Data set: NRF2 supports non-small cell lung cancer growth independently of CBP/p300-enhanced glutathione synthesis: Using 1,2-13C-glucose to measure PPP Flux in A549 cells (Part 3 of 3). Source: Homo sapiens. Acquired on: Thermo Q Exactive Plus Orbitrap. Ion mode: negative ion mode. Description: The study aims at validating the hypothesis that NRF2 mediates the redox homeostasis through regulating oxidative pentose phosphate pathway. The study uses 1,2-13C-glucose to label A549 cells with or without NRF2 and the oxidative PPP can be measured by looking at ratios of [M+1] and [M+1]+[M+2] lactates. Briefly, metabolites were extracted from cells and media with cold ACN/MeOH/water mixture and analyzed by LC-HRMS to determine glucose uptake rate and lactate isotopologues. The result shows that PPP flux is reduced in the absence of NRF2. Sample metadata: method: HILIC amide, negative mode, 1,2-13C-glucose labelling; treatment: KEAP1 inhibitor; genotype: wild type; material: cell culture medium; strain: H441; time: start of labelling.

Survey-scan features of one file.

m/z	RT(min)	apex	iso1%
391.717	5.06	7.8e4	-
169.876	5.06	2.0e5	-
125.899	5.07	2.0e5	-
216.992	5.07	6.7e4	-
210.931	5.07	6.9e5	-
134.893	5.07	5.4e5	-
286.912	5.07	4.0e5	-
173.003	5.07	3.6e5	-
250.981	5.07	3.1e5	-
209.934	5.07	2.0e5	-
130.956	5.07	2.0e5	-
220.970	5.07	1.9e5	-
303.013	5.07	1.5e5	-
136.891	5.07	1.4e5	-
252.978	5.07	1.3e5	-
175.000	5.07	1.3e5	-
132.953	5.07	8.8e4	-
305.010	5.07	6.7e4	-
99.924	5.08	1.6e5	-
371.058	5.08	9.0e4	-
154.938	5.08	8.6e4	-
248.846	5.08	7.5e4	-
116.933	5.10	3.6e5	-
125.899	5.10	1.8e5	-
383.567	5.10	1.6e5	-
511.759	5.10	1.2e5	-
283.046	5.10	1.0e5	-
106.040	5.11	1.1e6	-
132.056	5.11	1.1e5	-
148.051	5.11	9.4e4	-
122.035	5.11	8.3e4	-
120.055	5.11	7.1e4	-
121.040	5.11	7.0e4	-
169.876	5.11	1.8e5	-
372.069	5.11	8.0e4	-
331.034	5.11	6.8e4	-
129.055	5.12	3.8e5	-
116.968	5.13	8.7e4	-
362.733	5.13	7.5e4	-
155.063	5.13	7.8e4	-
383.317	5.14	2.9e5	-
200.022	5.14	1.0e5	-
389.063	5.14	6.6e4	-
135.944	5.14	8.5e5	-
169.876	5.14	1.5e5	-
325.184	5.15	1.1e5	-
295.920	5.15	1.0e5	-
343.059	5.15	6.7e4	-
125.899	5.16	2.0e5	-
288.909	5.16	1.2e5	-
125.899	5.17	1.9e5	-
155.007	5.17	8.0e4	-
249.100	5.17	7.8e4	-
148.050	5.17	7.7e4	-
107.043	5.17	6.9e4	-
60.019	5.18	2.1e5	-
125.899	5.19	2.0e5	-
116.923	5.19	8.3e4	-
66.017	5.19	6.8e4	-
169.876	5.20	1.7e5	-
99.924	5.21	1.6e5	-
135.944	5.22	8.8e5	-
385.058	5.22	9.1e4	-
310.648	5.22	8.6e4	-
130.040	5.22	7.3e4	-
248.846	5.22	6.6e4	-
383.066	5.23	3.4e5	-
511.090	5.23	1.8e5	-
233.924	5.23	1.4e5	-
315.928	5.23	1.4e5	-
388.812	5.23	1.2e5	-
237.951	5.23	1.7e5	-
217.011	5.23	1.3e5	-
371.058	5.23	1.2e5	45
116.933	5.25	3.6e5	-
61.971	5.25	2.0e5	-
169.876	5.25	2.0e5	-
118.926	5.25	3.4e5	-
310.902	5.26	2.7e5	-
389.063	5.27	6.8e4	-
216.992	5.27	6.7e4	-
383.818	5.27	1.0e5	-
362.733	5.27	7.3e4	-
113.034	5.28	7.2e4	-
125.899	5.28	1.8e5	-
136.050	5.28	1.0e5	-
107.024	5.28	7.7e4	-
120.021	5.29	2.0e5	-
339.327	5.29	7.1e4	-
511.424	5.30	1.5e5	-
62.984	5.30	1.1e5	-
155.063	5.30	8.9e4	-
116.968	5.30	7.7e4	-
137.939	5.30	3.7e5	-
137.026	5.30	6.6e4	-
94.979	5.31	1.0e6	-
169.876	5.31	1.8e5	-
378.065	5.31	7.5e4	-
61.032	5.31	6.9e4	-
125.899	5.31	1.7e5	-
